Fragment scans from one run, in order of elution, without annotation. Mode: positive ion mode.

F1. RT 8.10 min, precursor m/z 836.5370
#1 [171.102:115]
#2 [217.191:72]
#3 [225.114:88]
#4 [252.134:116]
#5 [315.302:242]
#6 [333.310:240]
#7 [333.329:62]
#8 [361.304:121]
#9 [379.321:417]
#10 [397.328:78]
#11 [397.343:58]
#12 [413.221:89]
#13 [621.424:73]
#14 [621.449:171]
#15 [639.435:651]
#16 [639.459:74]
#17 [639.481:87]
#18 [836.538:999]

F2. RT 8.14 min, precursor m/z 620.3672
#1 [59.052:39]
#2 [71.054:13]
#3 [103.076:143]
#4 [147.050:33]
#5 [147.101:54]
#6 [159.105:24]
#7 [191.126:14]
#8 [207.090:17]
#9 [219.085:15]
#10 [221.084:112]
#11 [235.100:18]
#12 [251.112:63]
#13 [263.113:28]
#14 [279.121:14]
#15 [343.265:29]
#16 [365.205:13]
#17 [367.237:13]
#18 [620.365:999]

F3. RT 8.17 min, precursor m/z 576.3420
#1 [59.053:61]
#2 [103.077:131]
#3 [107.054:9]
#4 [147.102:32]
#5 [167.038:11]
#6 [191.081:24]
#7 [207.090:79]
#8 [221.086:104]
#9 [251.112:56]
#10 [251.122:14]
#11 [279.154:59]
#12 [323.264:16]
#13 [339.159:16]
#14 [351.177:16]
#15 [469.265:100]
#16 [558.468:21]
#17 [559.273:21]
#18 [576.344:999]

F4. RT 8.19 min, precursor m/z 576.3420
#1 [59.052:134]
#2 [72.086:20]
#3 [103.077:185]
#4 [115.076:26]
#5 [133.051:9]
#6 [147.104:116]
#7 [163.061:46]
#8 [163.113:41]
#9 [191.123:11]
#10 [207.088:137]
#11 [221.089:295]
#12 [227.133:12]
#13 [251.116:114]
#14 [263.115:65]
#15 [576.340:999]

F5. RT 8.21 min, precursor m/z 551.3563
#1 [83.088:20]
#2 [105.072:67]
#3 [145.031:237]
#4 [177.053:436]
#5 [272.178:72]
#6 [533.331:303]
#7 [533.360:152]
#8 [551.363:999]

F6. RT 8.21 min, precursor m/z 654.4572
#1 [105.068:57]
#2 [107.052:69]
#3 [133.067:51]
#4 [147.080:74]
#5 [163.077:211]
#6 [181.114:141]
#7 [199.133:280]
#8 [201.168:63]
#9 [313.253:39]
#10 [313.274:88]
#11 [367.246:85]
#12 [397.257:231]
#13 [401.274:89]
#14 [419.228:68]
#15 [419.243:282]
#16 [601.449:190]
#17 [617.369:480]
#18 [654.460:999]

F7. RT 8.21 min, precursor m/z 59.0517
#1 [41.041:86]
#2 [42.012:65]
#3 [43.021:999]
#4 [44.030:42]
#5 [54.012:26]

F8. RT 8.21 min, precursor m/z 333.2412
#1 [69.070:38]
#2 [79.058:205]
#3 [80.051:999]
#4 [93.071:104]
#5 [95.084:60]
#6 [107.087:191]
#7 [123.115:68]
#8 [143.085:74]
#9 [149.138:113]
#10 [227.139:46]
#11 [249.212:291]

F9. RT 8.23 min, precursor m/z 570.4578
#1 [45.036:56]
#2 [88.075:28]
#3 [89.061:415]
#4 [133.086:476]
#5 [163.077:38]
#6 [177.113:187]
#7 [221.137:71]
#8 [242.248:114]
#9 [243.254:68]
#10 [283.191:49]
#11 [290.266:145]
#12 [290.289:37]
#13 [291.272:149]
#14 [327.199:83]
#15 [371.230:798]
#16 [552.494:26]
#17 [553.427:241]
#18 [570.451:999]

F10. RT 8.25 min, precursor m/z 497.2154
#1 [104.112:55]
#2 [119.047:90]
#3 [121.064:39]
#4 [149.061:153]
#5 [163.076:55]
#6 [184.074:58]
#7 [198.142:40]
#8 [203.107:164]
#9 [205.016:114]
#10 [205.122:999]
#11 [261.071:46]
#12 [321.037:51]
#13 [325.275:277]
#14 [353.073:141]
#15 [409.131:492]
#16 [443.394:45]
#17 [465.188:690]
#18 [465.211:148]

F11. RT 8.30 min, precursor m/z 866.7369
#1 [109.099:46]
#2 [167.139:85]
#3 [262.233:106]
#4 [263.158:71]
#5 [307.727:67]
#6 [326.274:266]
#7 [336.183:200]
#8 [337.191:999]
#9 [447.848:612]
#10 [448.350:220]
#11 [475.228:131]
#12 [586.965:198]
#13 [587.340:79]
#14 [587.478:661]
#15 [587.976:384]
#16 [727.105:177]
#17 [727.608:59]
#18 [831.578:126]

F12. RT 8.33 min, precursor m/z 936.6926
#1 [267.123:301]
#2 [323.181:757]
#3 [415.163:121]
#4 [415.177:181]
#5 [433.183:507]
#6 [471.231:241]
#7 [471.264:129]
#8 [481.292:990]
#9 [489.249:868]
#10 [527.305:645]
#11 [545.306:999]
#12 [545.324:346]
#13 [583.344:179]
#14 [583.369:233]
#15 [601.371:834]
#16 [639.416:223]
#17 [639.439:112]
#18 [657.429:569]

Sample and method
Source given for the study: unidentified soil organisms
Instrument: TripleTOF 5600
Study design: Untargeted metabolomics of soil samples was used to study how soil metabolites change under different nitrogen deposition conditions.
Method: positive mode, TripleTOF 5600
Material: soil
Project: Nitrogen deposition soil samples
